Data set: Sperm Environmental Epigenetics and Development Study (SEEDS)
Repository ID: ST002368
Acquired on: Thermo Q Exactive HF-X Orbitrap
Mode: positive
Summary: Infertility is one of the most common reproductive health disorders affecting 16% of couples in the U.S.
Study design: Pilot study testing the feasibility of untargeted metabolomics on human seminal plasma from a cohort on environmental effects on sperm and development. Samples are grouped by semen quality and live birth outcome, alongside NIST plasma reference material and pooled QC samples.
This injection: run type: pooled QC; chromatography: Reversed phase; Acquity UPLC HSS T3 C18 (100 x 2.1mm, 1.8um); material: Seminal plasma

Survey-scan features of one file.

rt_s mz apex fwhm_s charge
699 245.1535 3.1e6 8 -
699 351.2164 2.0e6 8 -
699 251.1252 1.2e6 9 -
699 197.0063 9.8e5 135 -
700 164.9872 1.1e6 6 -
702 401.2298 5.6e6 6 1
702 361.2372 3.1e6 6 -
702 343.2266 2.6e6 6 -
702 70.9805 8.4e5 304 -
705 241.1409 1.3e6 11 -
705 395.2404 8.5e5 6 -
706 277.1409 1.7e6 10 -
708 267.1566 2.6e6 6 -
708 235.1304 2.4e6 6 -
708 116.9840 1.2e6 8 -
708 227.1642 1.2e6 6 -
708 480.2749 1.2e6 11 1
710 440.2467 2.0e7 5 -
710 301.2162 7.6e6 5 -
710 319.2268 4.0e6 5 -
710 275.2005 2.7e6 5 -
710 337.2373 1.8e6 8 -
710 351.2147 1.4e6 5 -
710 331.2268 1.3e6 8 -
710 215.1755 8.6e5 13 -
711 172.1697 1.5e6 4 -
713 118.9791 1.9e7 28 -
713 379.2454 1.2e7 8 -
713 243.1955 9.3e6 6 -
713 95.0856 7.1e6 6 -
713 175.1482 5.8e6 6 -
713 193.1588 5.2e6 6 -
713 109.1013 5.0e6 6 -
713 312.1481 4.6e6 6 -
713 211.1693 4.5e6 6 -
713 268.1882 3.6e6 6 -
713 211.1305 1.5e6 9 -
713 123.1170 1.4e6 9 -
713 156.9562 1.3e6 80 -
713 165.1639 1.2e6 6 -
713 393.2247 1.1e6 12 -
713 146.9742 9.3e5 130 -
714 120.9795 1.8e7 11 1
714 134.1176 1.7e7 125 -
714 168.9803 1.4e7 93 -
714 182.0236 1.2e7 108 1
714 132.9584 1.0e7 29 -
714 161.0122 2.8e6 107 -
714 260.0008 9.0e5 129 -
714 151.0164 8.8e5 105 -
716 155.0296 4.8e6 134 -
716 121.0173 1.8e6 107 -
716 185.9741 9.1e5 80 -
716 255.1565 8.7e5 14 -
717 152.0086 8.3e5 130 -
719 373.1985 2.2e7 6 1
719 329.1722 1.4e7 6 1
719 333.2059 1.1e7 6 1
719 450.3214 1.0e7 9 1
719 315.1954 7.8e6 6 1
719 289.1797 7.4e6 8 -
719 271.1691 4.0e6 7 -
719 297.1848 2.7e6 8 -
719 261.1849 9.5e5 5 -
720 335.2215 2.5e7 6 1
720 299.2004 2.2e7 6 1
720 448.3058 1.5e7 12 1
720 355.1878 9.4e6 6 -
720 391.1791 5.9e6 6 -
720 281.1899 3.0e6 6 -
720 245.1900 2.7e6 6 -
720 271.2055 2.6e6 6 -
720 397.1962 2.5e6 6 -
720 257.1899 2.5e6 5 -
720 289.2161 2.3e6 6 -
720 409.1519 1.8e6 6 -
720 291.1954 1.8e6 8 -
720 229.1945 1.1e6 9 -
720 131.0857 1.1e6 8 -
720 145.1013 9.8e5 6 -
722 173.0289 1.4e7 14 -
722 247.1304 1.4e6 6 -
723 153.0054 4.0e6 94 -
723 80.9479 1.2e6 52 -
725 183.0805 7.5e6 5 -
726 331.1878 8.5e6 5 -
726 134.9965 7.6e6 6 -
726 167.0227 2.9e6 108 -
728 337.2371 2.6e7 6 1
728 319.2266 2.5e7 6 -
728 427.2666 3.2e6 8 -
728 273.2211 2.0e6 5 -
728 399.2119 1.6e6 6 -
729 484.3059 4.1e6 5 -
729 455.2252 2.6e6 10 -
729 253.1410 2.3e6 6 -
729 239.1255 1.2e6 9 -
731 355.1878 2.2e6 6 -
731 223.1677 1.7e6 9 -
731 149.1325 9.7e5 8 -
